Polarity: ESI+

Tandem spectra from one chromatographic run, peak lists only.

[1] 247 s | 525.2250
117.0610 <244> 144.0661 <124>
145.0679 <230> 173.1022 <604>
242.2842 <162> 299.2593 <110>
407.2338 <352> 465.2033 <1000>
466.2077 <272> 525.2213 <365>

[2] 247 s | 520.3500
117.0659 <50> 137.0749 <380>
138.0779 <31> 152.0378 <33>
173.1041 <38> 184.0785 <53>
308.1363 <65> 378.2802 <50>
406.2685 <37> 520.3531 <1000>

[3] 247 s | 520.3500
104.1083 <28> 104.1205 <63>
123.0963 <32> 137.0740 <419>
184.0783 <36> 249.0994 <22>
290.1189 <42> 308.1333 <99>
406.2610 <45> 520.3521 <1000>

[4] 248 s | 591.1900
192.0727 <129> 228.0948 <1000>
229.0998 <125> 364.1096 <666>
365.1095 <192> 388.1081 <130>
457.1321 <374> 458.1353 <119>
573.1813 <274> 591.1951 <529>

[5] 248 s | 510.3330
83.0910 <32> 84.0862 <54>
86.0989 <31> 96.0825 <32>
99.0724 <72> 114.0959 <1000>
115.0993 <134> 240.1459 <32>
299.2671 <209> 299.2847 <51>

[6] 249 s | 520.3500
86.1011 <36> 104.1117 <40>
105.0771 <40> 137.0744 <382>
158.0673 <35> 184.0815 <76>
290.1210 <53> 308.1292 <84>
502.3388 <72> 520.3496 <1000>

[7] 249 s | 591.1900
210.0814 <114> 228.0944 <1000>
364.1047 <610> 365.1078 <136>
388.1082 <172> 406.1145 <100>
457.1305 <171> 458.1362 <116>
573.1749 <163> 591.1942 <499>

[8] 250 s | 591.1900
228.0961 <1000> 364.1082 <780>
388.1042 <230> 390.0888 <152>
416.1035 <196> 457.1288 <313>
495.1504 <130> 537.1593 <126>
573.1808 <149> 591.1964 <418>

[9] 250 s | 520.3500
137.0745 <430> 161.0696 <45>
184.0808 <166> 194.0553 <54>
290.1161 <149> 291.1240 <67>
308.1376 <240> 309.1288 <40>
406.2627 <107> 520.3505 <1000>

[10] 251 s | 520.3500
104.1107 <49> 129.0747 <51>
137.0729 <636> 138.0723 <42>
152.0412 <45> 290.1126 <46>
308.1270 <118> 365.2711 <51>
406.2707 <157> 520.3507 <1000>

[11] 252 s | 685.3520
107.0539 <179> 135.0858 <1000>
136.0897 <68> 147.0862 <25>
173.1028 <204> 174.1036 <24>
191.1137 <38> 209.1245 <106>
325.1896 <31> 457.2497 <40>

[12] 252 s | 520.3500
137.0743 <649> 152.0352 <61>
184.0811 <82> 290.1214 <102>
308.1362 <121> 308.1705 <53>
378.3287 <39> 406.2675 <42>
479.2916 <38> 520.3529 <1000>

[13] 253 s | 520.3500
104.1108 <157> 137.0730 <672>
184.0801 <188> 191.1069 <63>
236.1347 <64> 285.1616 <64>
308.1307 <136> 378.2701 <77>
406.2707 <133> 520.3527 <1000>

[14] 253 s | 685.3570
107.0537 <217> 135.0860 <1000>
136.0897 <74> 145.0707 <30>
147.0853 <30> 173.1026 <242>
191.1135 <44> 209.1249 <127>
325.1897 <32> 457.2490 <57>

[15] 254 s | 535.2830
95.0529 <65> 107.0532 <357>
117.0591 <139> 118.0657 <41>
135.0854 <1000> 136.0916 <47>
145.0677 <27> 147.0863 <27>
173.1035 <101> 191.1142 <26>

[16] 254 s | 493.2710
77.0435 <21> 91.0583 <41>
95.0516 <33> 107.0527 <458>
108.0578 <25> 135.0859 <1000>
136.0872 <38> 161.1053 <31>
173.1022 <109> 209.1237 <36>

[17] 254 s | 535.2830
91.0590 <27> 95.0546 <23>
105.0738 <40> 107.0529 <497>
117.0597 <184> 135.0855 <1000>
136.0881 <78> 145.0699 <37>
173.1020 <113> 191.1153 <29>

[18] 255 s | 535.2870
77.0399 <34> 95.0546 <29>
107.0535 <405> 108.0591 <29>
117.0594 <285> 135.0856 <1000>
136.0882 <94> 147.0833 <38>
173.1022 <109> 191.1126 <58>

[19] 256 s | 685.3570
107.0539 <180> 133.0692 <30>
135.0856 <1000> 136.0884 <56>
147.0853 <30> 173.1024 <215>
174.1059 <27> 191.1151 <42>
209.1250 <107> 457.2501 <32>

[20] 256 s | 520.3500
137.0743 <393> 194.0490 <17>
248.1084 <24> 266.1236 <19>
290.1182 <48> 308.1304 <116>
309.1261 <17> 378.2747 <48>
406.2667 <28> 520.3511 <1000>

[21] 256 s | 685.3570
107.0539 <146> 135.0855 <1000>
136.0894 <65> 147.0857 <36>
173.1033 <206> 174.1068 <24>
191.1129 <49> 209.1249 <104>
233.1277 <25> 457.2499 <33>

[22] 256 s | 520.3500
137.0741 <362> 138.0766 <17>
248.1112 <18> 249.0956 <14>
266.1219 <19> 290.1228 <41>
308.1322 <134> 378.2737 <49>
406.2662 <33> 520.3514 <1000>

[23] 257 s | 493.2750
86.1006 <58> 105.0785 <55>
107.0550 <455> 135.0855 <1000>
136.0919 <80> 143.0890 <51>
161.1001 <68> 184.0794 <108>
195.1386 <54> 252.9509 <63>

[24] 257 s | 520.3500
137.0738 <259> 138.0768 <32>
248.1059 <15> 266.1191 <21>
290.1184 <59> 308.1307 <122>
309.1324 <17> 378.2714 <36>
406.2678 <37> 520.3488 <1000>

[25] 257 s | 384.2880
81.0720 <165> 84.0483 <1000>
91.0613 <93> 102.0585 <349>
130.0538 <384> 138.9994 <110>
157.1063 <74> 287.8472 <92>
287.8711 <94> 374.2837 <74>

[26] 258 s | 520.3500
137.0742 <414> 138.0796 <19>
248.1097 <19> 266.1213 <21>
290.1214 <53> 308.1307 <136>
378.2724 <33> 406.2688 <36>
502.3414 <24> 520.3513 <1000>

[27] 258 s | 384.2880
84.0486 <1000> 102.0598 <214>
107.0878 <84> 130.0566 <99>
155.0903 <116> 191.0955 <84>
239.2007 <82> 287.8588 <221>
289.8328 <80> 305.8801 <85>

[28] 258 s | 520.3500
137.0741 <242> 138.0770 <12>
248.1101 <12> 266.1186 <16>
290.1208 <56> 308.1313 <118>
378.2708 <34> 406.2693 <40>
407.2715 <14> 520.3486 <1000>

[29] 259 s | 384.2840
67.0610 <323> 84.0486 <1000>
95.0909 <168> 102.0602 <677>
117.0775 <157> 130.0544 <280>
143.0843 <120> 148.0702 <123>
155.0728 <130> 287.8612 <170>

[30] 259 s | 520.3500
137.0740 <333> 138.0763 <22>
248.1094 <25> 266.1202 <14>
290.1200 <46> 308.1315 <154>
309.1401 <18> 378.2687 <31>
406.2677 <36> 520.3509 <1000>

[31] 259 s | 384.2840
84.0492 <1000> 95.0890 <132>
102.0594 <317> 107.0867 <264>
111.0919 <122> 129.0683 <429>
130.0552 <607> 268.8521 <117>
287.8590 <244> 289.8567 <112>

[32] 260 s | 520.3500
137.0735 <265> 138.0776 <26>
194.0449 <13> 266.1165 <23>
290.1225 <64> 308.1307 <91>
309.1335 <13> 378.2697 <34>
406.2662 <59> 520.3481 <1000>

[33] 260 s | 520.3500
137.0742 <449> 138.0786 <26>
147.0574 <23> 266.1157 <28>
290.1204 <29> 308.1317 <100>
309.1306 <17> 378.2709 <31>
406.2688 <59> 520.3517 <1000>

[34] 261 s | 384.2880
83.0529 <145> 84.0486 <1000>
91.0593 <130> 102.0599 <345>
105.0730 <104> 109.1118 <93>
130.0515 <361> 148.0658 <120>
282.8551 <130> 287.8574 <309>

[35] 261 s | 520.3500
137.0739 <336> 138.0772 <13>
248.1084 <25> 266.1180 <23>
290.1193 <42> 308.1325 <94>
378.2713 <50> 379.2756 <13>
406.2657 <79> 520.3496 <1000>

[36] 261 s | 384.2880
81.0731 <105> 84.0489 <1000>
93.0759 <103> 95.0898 <146>
102.0578 <398> 130.0560 <425>
148.0650 <181> 173.1135 <136>
283.1484 <105> 287.8433 <182>

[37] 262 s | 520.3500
137.0742 <606> 138.0761 <27>
248.1080 <26> 266.1232 <21>
290.1185 <42> 308.1333 <97>
378.2755 <50> 406.2696 <87>
407.2690 <21> 520.3519 <1000>

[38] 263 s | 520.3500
137.0743 <415> 138.0765 <19>
248.1053 <19> 266.1165 <29>
290.1176 <45> 308.1298 <100>
378.2701 <69> 406.2679 <72>
407.2695 <25> 520.3493 <1000>

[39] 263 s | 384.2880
79.0586 <118> 84.0483 <1000>
85.0337 <129> 102.0607 <263>
130.0565 <348> 131.0867 <250>
148.0664 <228> 154.0744 <134>
192.0933 <126> 193.0508 <174>

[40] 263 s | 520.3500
137.0739 <520> 138.0772 <25>
152.0379 <21> 248.1096 <24>
266.1219 <23> 290.1215 <36>
308.1307 <102> 378.2700 <41>
406.2673 <85> 520.3520 <1000>

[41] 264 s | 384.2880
79.0575 <108> 84.0489 <1000>
97.1006 <101> 102.0604 <187>
109.1068 <97> 113.1095 <116>
130.0534 <260> 147.0839 <104>
287.8653 <114> 289.8526 <99>

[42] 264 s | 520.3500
137.0744 <388> 248.1076 <14>
249.0890 <13> 290.1255 <43>
308.1300 <82> 378.2734 <48>
379.2791 <17> 406.2672 <53>
407.2712 <19> 520.3492 <1000>

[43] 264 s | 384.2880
84.0487 <1000> 102.0606 <114>
107.0856 <216> 130.0533 <171>
131.0868 <145> 148.0677 <185>
252.0382 <144> 258.9007 <185>
269.8318 <92> 287.8626 <301>

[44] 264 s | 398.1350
169.9794 <91> 208.9916 <181>
209.9988 <301> 211.0052 <153>
223.0076 <365> 224.0075 <72>
237.0225 <97> 251.0392 <74>
293.0876 <1000> 294.0918 <159>

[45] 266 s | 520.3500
137.0744 <576> 147.0560 <52>
152.0322 <34> 184.0785 <57>
290.1162 <33> 308.1344 <124>
378.2755 <113> 379.2808 <45>
406.2698 <103> 520.3475 <1000>

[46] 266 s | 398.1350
180.9957 <82> 208.9902 <278>
209.9988 <291> 211.0051 <126>
223.0082 <435> 237.0218 <91>
251.0393 <119> 293.0881 <1000>
294.0897 <132> 295.0868 <73>

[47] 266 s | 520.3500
86.0952 <60> 104.1150 <34>
135.0837 <35> 137.0735 <709>
138.0751 <69> 308.1328 <125>
345.2687 <42> 378.2741 <45>
406.2696 <152> 520.3534 <1000>

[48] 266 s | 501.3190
135.0864 <67> 173.1043 <53>
203.0559 <50> 315.9693 <50>
373.0230 <296> 374.0277 <64>
375.0250 <118> 384.0423 <54>
386.0362 <59> 501.3180 <1000>

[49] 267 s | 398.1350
182.0034 <93> 208.9907 <291>
209.9986 <326> 211.0069 <186>
223.0079 <364> 237.0225 <152>
251.0407 <163> 293.0874 <1000>
294.0891 <147> 295.0890 <116>

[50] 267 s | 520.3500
137.0752 <484> 184.0816 <77>
194.0513 <65> 210.0578 <58>
263.1908 <75> 292.9831 <64>
308.1277 <152> 406.2966 <57>
425.8133 <60> 520.3511 <1000>

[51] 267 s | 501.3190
135.0442 <52> 135.0871 <113>
256.0078 <63> 329.0326 <67>
373.0228 <417> 374.0296 <50>
375.0181 <198> 384.0421 <67>
398.0522 <76> 501.3198 <1000>

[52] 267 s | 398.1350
169.9785 <92> 180.9945 <83>
182.0040 <78> 208.9925 <312>
209.9989 <290> 211.0049 <132>
223.0075 <414> 251.0390 <126>
293.0880 <1000> 294.0917 <164>

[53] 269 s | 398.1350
169.9795 <137> 180.9944 <104>
208.9912 <311> 209.9982 <401>
211.0044 <277> 223.0072 <421>
237.0233 <101> 251.0375 <138>
293.0876 <1000> 294.0909 <189>

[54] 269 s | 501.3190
135.0824 <129> 173.1024 <77>
329.0298 <68> 373.0205 <304>
374.0323 <140> 396.0344 <73>
399.0565 <117> 430.0377 <115>
432.0374 <69> 501.3172 <1000>

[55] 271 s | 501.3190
128.0670 <171> 136.0689 <206>
136.0884 <165> 273.0297 <210>
316.2053 <163> 373.0225 <218>
375.0144 <167> 384.0360 <204>
407.7938 <169> 501.3232 <1000>

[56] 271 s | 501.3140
129.0768 <130> 136.0672 <156>
145.0984 <103> 156.0861 <106>
314.2065 <128> 359.0149 <143>
373.0002 <211> 373.0378 <114>
375.0151 <215> 501.3162 <1000>

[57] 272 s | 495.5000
86.1001 <15> 124.0837 <14>
140.1124 <31> 212.2456 <30>
236.2426 <18> 266.2564 <110>
267.2623 <23> 268.2676 <17>
284.2711 <36> 495.5037 <1000>

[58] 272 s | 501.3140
145.0853 <100> 265.0489 <122>
286.9953 <112> 288.1395 <98>
326.9804 <93> 327.9825 <186>
329.0559 <95> 384.0341 <107>
394.0710 <98> 501.3195 <1000>

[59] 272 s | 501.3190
121.1145 <117> 137.0636 <53>
181.0912 <60> 182.1215 <46>
228.9986 <42> 373.0151 <104>
374.0271 <171> 378.7055 <53>
398.0413 <53> 501.3193 <1000>

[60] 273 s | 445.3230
91.0578 <642> 105.0744 <653>
131.0897 <505> 143.0901 <512>
145.1073 <1000> 155.0901 <536>
157.1065 <452> 169.1058 <477>
197.1399 <471> 209.1362 <445>

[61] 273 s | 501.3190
123.1188 <242> 129.0758 <216>
143.0236 <273> 143.0945 <133>
184.1699 <123> 293.0885 <127>
372.0342 <119> 373.0221 <153>
386.9156 <216> 501.3152 <1000>

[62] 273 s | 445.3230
91.0588 <597> 93.0753 <465>
105.0754 <1000> 107.0894 <490>
131.0903 <458> 133.1070 <348>
143.0930 <470> 145.1052 <490>
169.1122 <367> 181.1082 <353>

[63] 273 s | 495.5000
84.0471 <15> 102.0584 <29>
115.0876 <18> 140.1136 <20>
237.2341 <22> 256.2691 <23>
266.2586 <109> 268.2726 <37>
284.2656 <34> 495.5027 <1000>

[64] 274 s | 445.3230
91.0589 <648> 93.0747 <652>
119.0900 <1000> 131.0919 <608>
133.1056 <563> 145.1062 <785>
155.0919 <490> 171.1215 <458>
207.1292 <471> 209.1409 <448>

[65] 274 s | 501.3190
88.0777 <101> 95.0929 <179>
120.0834 <317> 170.1058 <101>
256.2329 <105> 271.0432 <165>
357.0228 <115> 396.0260 <105>
399.0481 <103> 501.3206 <1000>

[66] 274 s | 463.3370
93.0758 <520> 95.0886 <470>
105.0752 <683> 107.0890 <401>
119.0919 <505> 133.1044 <387>
145.1061 <1000> 181.1060 <486>
183.1263 <918> 197.1405 <506>

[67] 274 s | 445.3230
91.0598 <485> 93.0750 <872>
95.0884 <458> 105.0736 <1000>
117.0761 <648> 119.0918 <494>
131.0924 <575> 143.0899 <688>
169.1064 <585> 183.1259 <523>

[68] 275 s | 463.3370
91.0596 <653> 93.0752 <626>
105.0735 <1000> 133.1073 <551>
143.0907 <734> 145.1084 <556>
159.1218 <552> 171.1250 <711>
195.1200 <551> 197.1403 <679>

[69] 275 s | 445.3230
91.0584 <923> 105.0730 <705>
119.0915 <583> 129.0726 <597>
131.0903 <858> 133.1040 <835>
143.0899 <1000> 145.1077 <719>
155.0891 <640> 157.1093 <640>

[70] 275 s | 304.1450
156.0881 <440> 157.0940 <189>
170.1042 <1000> 171.1142 <325>
172.1141 <427> 184.1162 <177>
194.0910 <415> 209.8796 <151>
210.1342 <262> 227.9038 <140>

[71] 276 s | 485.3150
84.0479 <500> 95.0908 <137>
102.0574 <1000> 111.1194 <137>
117.0848 <110> 132.0997 <201>
152.0016 <139> 213.1586 <117>
257.2750 <112> 427.8054 <125>

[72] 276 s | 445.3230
91.0565 <669> 93.0755 <703>
105.0736 <1000> 107.0894 <633>
119.0890 <701> 143.0922 <501>
145.1036 <703> 185.1377 <503>
347.8224 <488> 445.3182 <580>

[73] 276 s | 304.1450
131.0923 <291> 156.0845 <464>
157.0906 <215> 170.1008 <1000>
171.1093 <650> 172.1064 <276>
172.1219 <303> 184.1145 <286>
196.1175 <260> 207.8882 <196>

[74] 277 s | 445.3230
91.0586 <474> 105.0732 <891>
107.0883 <515> 119.0907 <513>
131.0917 <594> 143.0922 <472>
145.1068 <1000> 169.1056 <493>
171.1232 <633> 347.8295 <524>

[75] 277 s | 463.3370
91.0588 <518> 105.0735 <967>
119.0892 <672> 131.0924 <466>
133.1055 <509> 143.0914 <487>
145.1080 <1000> 147.1214 <525>
169.1028 <464> 185.1375 <472>

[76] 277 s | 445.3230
95.0875 <667> 105.0776 <714>
119.0919 <552> 131.0905 <1000>
145.1046 <915> 157.1077 <603>
181.1108 <561> 183.1251 <849>
195.1238 <538> 197.1387 <593>

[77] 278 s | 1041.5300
276.2697 <14> 444.9248 <6>
481.2206 <5> 623.3311 <5>
681.3252 <6> 768.8062 <6>
792.1326 <6> 866.4203 <10>
917.6100 <6> 1041.5247 <1000>

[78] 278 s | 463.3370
91.0595 <818> 93.0743 <497>
105.0762 <1000> 107.0900 <658>
131.0916 <510> 133.1068 <583>
145.1080 <802> 147.1220 <589>
173.1377 <561> 183.1241 <579>

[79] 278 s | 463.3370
93.0747 <636> 105.0748 <1000>
119.0902 <443> 143.0919 <391>
145.0956 <327> 157.1048 <332>
159.1223 <337> 169.1081 <392>
171.1217 <404> 183.1240 <388>

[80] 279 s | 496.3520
86.1006 <277> 98.9891 <50>
104.1112 <533> 125.0041 <228>
140.1133 <32> 166.0662 <55>
184.0806 <1000> 185.0817 <51>
284.2618 <33> 313.2831 <43>

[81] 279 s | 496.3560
104.1148 <25> 125.0061 <246>
166.0700 <65> 184.0797 <1000>
212.2424 <27> 266.2555 <71>
313.2858 <37> 392.0907 <26>

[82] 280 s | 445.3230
91.0590 <938> 93.0754 <640>
105.0733 <1000> 107.0910 <626>
143.0929 <636> 145.1082 <937>
155.0944 <503> 169.1111 <470>
171.1220 <674> 183.1192 <473>

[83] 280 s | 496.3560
86.1011 <385> 104.1116 <603>
125.0059 <325> 159.0998 <24>
166.0703 <54> 184.0811 <1000>
185.0835 <34> 266.2593 <27>
313.2766 <22>

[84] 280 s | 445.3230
93.0738 <573> 105.0747 <734>
119.0876 <344> 131.0907 <583>
143.0904 <360> 145.1088 <1000>
159.1225 <383> 169.1071 <402>
171.1250 <388> 195.1231 <529>

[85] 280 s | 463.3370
91.0585 <746> 93.0742 <554>
105.0742 <625> 107.0879 <502>
119.0898 <613> 131.0896 <518>
143.0898 <695> 145.1079 <1000>
171.1223 <601> 183.1220 <505>

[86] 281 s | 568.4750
81.0737 <142> 84.0840 <45>
102.0961 <406> 123.1229 <221>
311.3029 <1000> 312.3074 <193>
368.3623 <686> 369.3566 <41>
369.3731 <91> 394.3816 <60>

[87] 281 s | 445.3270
79.0594 <451> 91.0583 <897>
105.0747 <1000> 119.0913 <365>
131.0881 <469> 141.0745 <512>
143.0897 <503> 145.1087 <907>
157.1058 <479> 173.1386 <361>

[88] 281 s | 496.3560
71.0776 <27> 86.1009 <289>
98.9865 <24> 104.1116 <440>
125.0059 <214> 140.1106 <22>
184.0800 <1000> 184.1242 <22>
185.0854 <40> 313.2860 <22>

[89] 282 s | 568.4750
81.0758 <83> 84.0855 <82>
95.0898 <54> 102.0954 <388>
123.1206 <140> 124.1291 <47>
311.3044 <1000> 312.3109 <79>
368.3632 <523> 369.3658 <146>

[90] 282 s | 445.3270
91.0578 <701> 93.0733 <683>
105.0763 <705> 119.0930 <912>
143.0901 <994> 145.1062 <1000>
157.1077 <721> 183.1225 <701>
185.1369 <648> 209.1421 <753>

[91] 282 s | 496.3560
104.1124 <48> 125.0060 <185>
166.0670 <37> 173.1038 <22>
184.0797 <1000> 185.0853 <47>
254.9461 <36> 266.2625 <46>

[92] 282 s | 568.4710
81.0747 <97> 84.0853 <57>
102.0975 <360> 123.1197 <70>
128.1120 <91> 311.3055 <1000>
312.3098 <150> 368.3643 <852>
369.3712 <139> 395.3832 <59>

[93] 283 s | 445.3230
93.0747 <499> 105.0735 <1000>
119.0899 <605> 129.0741 <464>
131.0914 <622> 133.1079 <536>
143.0917 <679> 145.1079 <957>
195.1230 <469> 197.1394 <464>

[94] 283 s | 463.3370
93.0741 <455> 105.0751 <1000>
129.0728 <584> 131.0928 <631>
133.1049 <727> 143.0919 <385>
145.1073 <638> 157.1064 <646>
171.1218 <497> 211.1596 <400>

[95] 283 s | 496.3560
86.1006 <317> 98.9932 <28>
104.1112 <657> 105.1142 <48>
125.0051 <360> 145.0722 <31>
184.0808 <1000> 185.0874 <78>
266.2604 <24> 284.1493 <24>

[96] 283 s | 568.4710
81.0734 <82> 102.0969 <358>
103.1021 <62> 123.1224 <182>
128.1121 <41> 185.0988 <50>
311.3026 <1000> 312.3086 <174>
368.3654 <675> 369.3664 <243>

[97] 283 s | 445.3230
91.0579 <712> 105.0764 <1000>
107.0904 <823> 117.0754 <715>
119.0916 <880> 131.0926 <869>
143.0922 <818> 145.1069 <923>
169.1068 <957> 183.1237 <991>

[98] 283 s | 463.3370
91.0585 <511> 105.0752 <784>
107.0905 <408> 131.0905 <662>
145.1073 <1000> 157.1065 <599>
159.1225 <425> 171.1213 <434>
183.1253 <435> 197.1382 <392>

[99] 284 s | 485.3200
83.0900 <78> 84.0490 <1000>
86.1013 <182> 102.0595 <894>
121.1027 <156> 132.1097 <225>
191.1859 <234> 226.2222 <87>
390.0860 <83> 439.1352 <98>

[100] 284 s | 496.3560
86.1023 <203> 104.1113 <471>
125.0052 <264> 145.0709 <49>
159.0733 <42> 166.0712 <42>
173.0999 <76> 184.0820 <1000>
185.0843 <61> 313.2854 <51>
